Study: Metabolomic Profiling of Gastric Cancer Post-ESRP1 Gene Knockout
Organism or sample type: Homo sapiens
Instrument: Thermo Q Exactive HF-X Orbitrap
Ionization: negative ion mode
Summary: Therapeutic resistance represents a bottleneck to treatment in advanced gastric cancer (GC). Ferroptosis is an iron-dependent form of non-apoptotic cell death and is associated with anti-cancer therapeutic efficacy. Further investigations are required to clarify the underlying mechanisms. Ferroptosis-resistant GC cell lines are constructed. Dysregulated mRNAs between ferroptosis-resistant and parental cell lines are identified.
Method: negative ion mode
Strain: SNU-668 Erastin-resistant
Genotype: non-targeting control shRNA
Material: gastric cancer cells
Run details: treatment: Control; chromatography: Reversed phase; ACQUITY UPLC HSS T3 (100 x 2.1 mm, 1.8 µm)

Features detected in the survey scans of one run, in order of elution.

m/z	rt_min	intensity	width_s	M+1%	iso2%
159.9811	3.94	3.1e5	43	-	-
187.8728	3.95	8.7e5	98	-	-
197.7564	3.95	3.1e5	4	-	-
96.9590	3.96	2.4e6	4	-	-
159.0653	3.96	9.4e5	3	7	-
659.2516	3.96	7.3e5	3	33	-
139.0060	3.96	3.0e5	17	-	-
197.8601	3.96	3.0e5	3	-	-
743.4045	3.97	1.0e6	3	43	10
108.9008	3.97	6.9e5	15	-	-
243.1710	3.97	4.3e5	3	-	-
74.0236	3.98	6.9e5	4	-	-
250.0248	3.98	5.8e5	4	15	36
296.0177	3.98	7.4e5	4	-	-
260.0537	3.98	3.6e5	3	-	-
228.0428	3.99	8.2e5	4	11	35
285.9891	3.99	7.6e5	3	-	-
229.1189	3.99	6.7e5	3	-	-
287.9862	3.99	5.7e5	3	-	-
298.0149	3.99	3.4e5	4	-	-
344.1822	3.99	2.8e5	3	-	-
306.0466	3.99	5.9e5	4	25	-
82.9708	4.00	1.2e6	51	-	-
221.8420	4.01	2.9e5	67	-	-
96.9590	4.02	2.0e6	1	-	-
130.0863	4.02	1.9e6	9	-	-
215.8679	4.02	1.9e6	124	-	-
120.9537	4.03	1.4e6	9	-	-
89.0386	4.03	3.1e5	7	-	-
130.9826	4.03	1.4e6	4	-	-
241.1190	4.03	9.8e5	3	12	-
91.0182	4.03	6.9e5	2	-	-
121.0284	4.03	6.3e5	41	-	-
350.1350	4.05	3.9e5	2	-	-
96.9590	4.06	2.2e6	3	-	-
127.8692	4.06	3.4e5	47	-	-
89.0394	4.06	2.9e5	3	-	-
120.9537	4.07	1.3e6	2	-	-
197.8579	4.08	3.4e5	7	-	-
110.9249	4.08	1.9e6	6	-	-
197.7539	4.08	2.9e5	2	-	-
120.9538	4.09	1.5e6	2	-	-
326.1716	4.09	2.8e5	3	-	-
92.9269	4.09	3.5e6	4	-	-
344.1822	4.09	2.3e6	3	17	-
128.8911	4.10	3.6e6	7	-	-
94.9239	4.10	2.4e6	8	-	-
163.8964	4.10	5.0e5	102	-	-
96.9590	4.11	2.5e6	5	-	-
111.0189	4.11	1.5e6	22	-	-
130.0863	4.11	1.9e6	18	-	-
91.0063	4.11	3.9e5	2	-	-
401.2398	4.12	2.3e6	6	21	-
110.9249	4.12	1.8e6	1	-	-
338.2446	4.12	9.2e5	5	27	-
196.8107	4.13	6.6e5	134	-	-
125.8721	4.13	4.6e5	132	-	-
197.7570	4.13	3.3e5	15	-	-
110.9249	4.14	1.8e6	1	-	-
108.9008	4.14	8.1e5	10	-	-
120.9538	4.14	1.5e6	2	-	-
197.8580	4.15	3.1e5	7	-	-
102.9876	4.16	3.9e5	62	-	-
132.9802	4.16	3.3e5	22	-	-
221.8512	4.16	7.2e5	90	-	-
96.9590	4.17	2.0e6	2	-	-
243.1710	4.17	3.2e5	3	-	-
80.9737	4.17	3.0e6	13	-	-
102.9557	4.18	2.4e6	42	-	-
110.9249	4.18	2.0e6	4	-	-
187.0063	4.18	3.0e5	6	-	-
159.9811	4.18	3.2e5	8	-	-
92.9270	4.19	3.1e6	2	-	-
495.2085	4.19	4.8e5	3	33	-
96.9590	4.20	1.9e6	5	-	-
289.1014	4.20	1.1e6	3	22	-
108.9008	4.20	8.5e5	2	-	-
333.0911	4.20	5.6e5	3	-	-
130.9826	4.20	1.6e6	14	-	-
120.9538	4.21	1.7e6	7	-	-
110.9249	4.21	2.2e6	5	-	-
844.8933	4.21	5.7e5	2	71	-
92.9271	4.22	3.5e6	1	-	-
112.9848	4.22	3.1e6	2	-	-
159.9811	4.23	3.4e5	5	-	-
80.9737	4.24	2.9e6	3	-	-
241.1190	4.25	2.1e6	3	12	-
108.9008	4.26	7.5e5	3	-	-
644.2609	4.26	3.8e5	2	53	-
293.1141	4.26	1.3e6	3	17	-
989.3606	4.26	6.7e5	3	108	-
197.8587	4.26	3.2e5	2	-	-
757.8568	4.26	3.2e5	3	52	-
92.9270	4.27	3.4e6	2	-	-
1000.3475	4.27	2.8e5	2	89	-
1042.4861	4.28	3.5e5	5	-	-
757.3550	4.28	3.4e5	3	-	-
89.0084	4.28	2.9e5	9	-	-
96.9590	4.28	2.0e6	3	-	-
120.9538	4.29	1.6e6	3	-	-
